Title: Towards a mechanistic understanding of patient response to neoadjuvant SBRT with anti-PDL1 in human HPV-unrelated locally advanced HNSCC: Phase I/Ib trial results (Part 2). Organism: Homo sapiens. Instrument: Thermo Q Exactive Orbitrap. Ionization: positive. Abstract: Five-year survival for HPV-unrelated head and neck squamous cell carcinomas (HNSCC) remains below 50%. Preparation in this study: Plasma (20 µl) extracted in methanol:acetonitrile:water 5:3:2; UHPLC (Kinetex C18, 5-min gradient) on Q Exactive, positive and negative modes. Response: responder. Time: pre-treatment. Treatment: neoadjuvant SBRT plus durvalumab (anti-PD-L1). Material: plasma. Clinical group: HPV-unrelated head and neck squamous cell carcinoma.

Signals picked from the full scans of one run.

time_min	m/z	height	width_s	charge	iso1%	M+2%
3.84	380.255	1.1e5	4	-	-	-
3.84	187.981	1.0e5	9	-	-	-
3.85	123.532	1.6e5	9	-	-	-
3.85	92.006	1.5e5	8	-	-	-
3.85	151.005	1.4e5	5	-	-	-
3.85	529.004	1.2e5	4	-	-	-
3.85	445.968	9.5e4	3	-	-	-
3.85	87.509	8.5e4	5	-	-	-
3.85	125.038	7.6e4	3	-	-	-
3.85	183.982	7.5e4	3	-	-	-
3.86	117.028	3.6e5	3	-	-	-
3.86	100.956	3.3e5	9	-	-	-
3.86	184.013	2.1e5	9	-	-	-
3.86	344.014	4.0e5	10	-	-	-
3.86	82.065	3.3e5	24	-	-	-
3.86	114.519	3.0e5	4	-	-	-
3.86	92.503	2.9e5	8	-	-	-
3.86	121.958	2.0e5	10	-	-	-
3.86	70.991	2.0e5	8	-	-	-
3.86	342.015	1.5e5	5	-	-	-
3.86	125.964	1.4e5	3	-	-	-
3.86	139.924	1.3e5	2	-	-	-
3.86	132.056	1.2e5	11	-	-	-
3.86	176.492	1.1e5	4	-	-	-
3.86	487.978	8.0e4	3	-	-	-
3.87	118.527	3.5e5	7	-	-	-
3.87	118.028	2.7e5	7	-	-	-
3.87	305.017	1.7e5	8	-	-	-
3.87	198.007	1.2e5	7	-	-	-
3.87	334.911	3.1e5	9	-	-	-
3.87	81.045	2.8e5	13	-	-	-
3.87	302.019	2.4e5	10	-	-	-
3.87	228.013	1.5e5	13	-	-	-
3.87	119.957	1.2e5	19	-	-	-
3.87	177.087	1.2e5	10	-	-	-
3.87	494.323	1.1e5	3	-	-	-
3.87	92.037	9.4e4	2	-	-	-
3.88	88.503	9.5e4	3	-	-	-
3.89	324.883	2.1e5	6	-	-	-
3.89	325.881	1.3e5	10	-	-	-
3.89	244.997	1.3e5	9	-	-	-
3.89	79.498	3.0e5	8	-	-	-
3.89	325.937	2.7e5	5	-	-	-
3.89	244.000	2.4e5	6	-	-	-
3.89	528.006	1.9e5	7	-	-	-
3.89	230.005	1.6e5	10	-	-	-
3.89	328.878	1.2e5	12	-	-	-
3.89	125.956	9.0e4	2	-	-	-
3.89	520.956	8.9e4	4	-	-	-
3.89	151.005	7.5e4	3	-	-	-
3.90	203.971	3.0e5	7	-	-	-
3.90	159.986	2.5e5	9	-	-	-
3.90	184.018	2.5e5	10	-	-	-
3.90	243.002	2.5e5	8	-	-	-
3.90	134.928	1.8e5	8	-	-	-
3.90	313.854	1.6e5	5	-	-	-
3.90	133.930	1.4e5	9	-	-	-
3.90	312.854	1.4e5	8	-	-	-
3.90	102.066	1.3e5	11	-	-	-
3.90	314.853	1.1e5	3	-	-	-
3.90	73.532	1.1e5	3	-	-	-
3.90	88.112	1.1e5	10	-	-	-
3.90	378.041	1.0e5	4	-	-	-
3.90	327.932	1.0e5	4	-	-	-
3.90	329.030	9.1e4	5	-	-	-
3.90	150.128	8.5e4	3	-	-	-
3.90	119.025	3.0e5	16	-	-	-
3.90	154.967	2.1e5	7	-	-	-
3.90	129.536	1.8e5	6	-	-	-
3.90	194.096	1.6e5	4	-	-	-
3.90	326.937	1.6e5	10	-	-	-
3.90	286.906	1.5e5	10	-	-	-
3.90	105.963	1.4e5	11	-	-	-
3.90	87.004	1.4e5	11	-	-	-
3.90	146.989	1.3e5	8	-	-	-
3.90	153.139	1.1e5	16	-	-	-
3.90	203.994	1.1e5	12	-	-	-
3.90	168.995	1.0e5	8	-	-	-
3.90	162.993	9.1e4	4	-	-	-
3.91	102.128	3.4e5	7	-	-	-
3.91	193.999	1.4e5	19	-	-	-
3.91	72.937	3.1e5	4	-	-	-
3.91	283.910	2.9e5	5	-	-	-
3.91	241.883	2.3e5	4	-	-	-
3.92	280.915	3.0e5	5	-	-	-
3.92	175.511	1.4e5	3	-	-	-
3.92	115.527	9.1e4	2	-	-	-
3.92	96.515	1.3e5	10	-	-	-
3.93	113.518	3.2e5	6	-	-	-
3.93	241.001	2.6e5	4	-	-	-
3.93	151.950	2.1e5	18	-	-	-
3.93	129.959	2.0e5	9	-	-	-
3.93	311.855	1.9e5	9	-	-	-
3.93	526.007	1.7e5	14	-	-	-
3.93	277.859	1.1e5	8	-	-	-
3.93	338.907	1.1e5	6	-	-	-
3.93	209.025	9.8e4	7	-	-	-
3.93	67.996	8.9e4	9	-	-	-
3.93	95.973	8.3e4	7	-	-	-
3.93	195.020	3.8e5	18	-	-	-
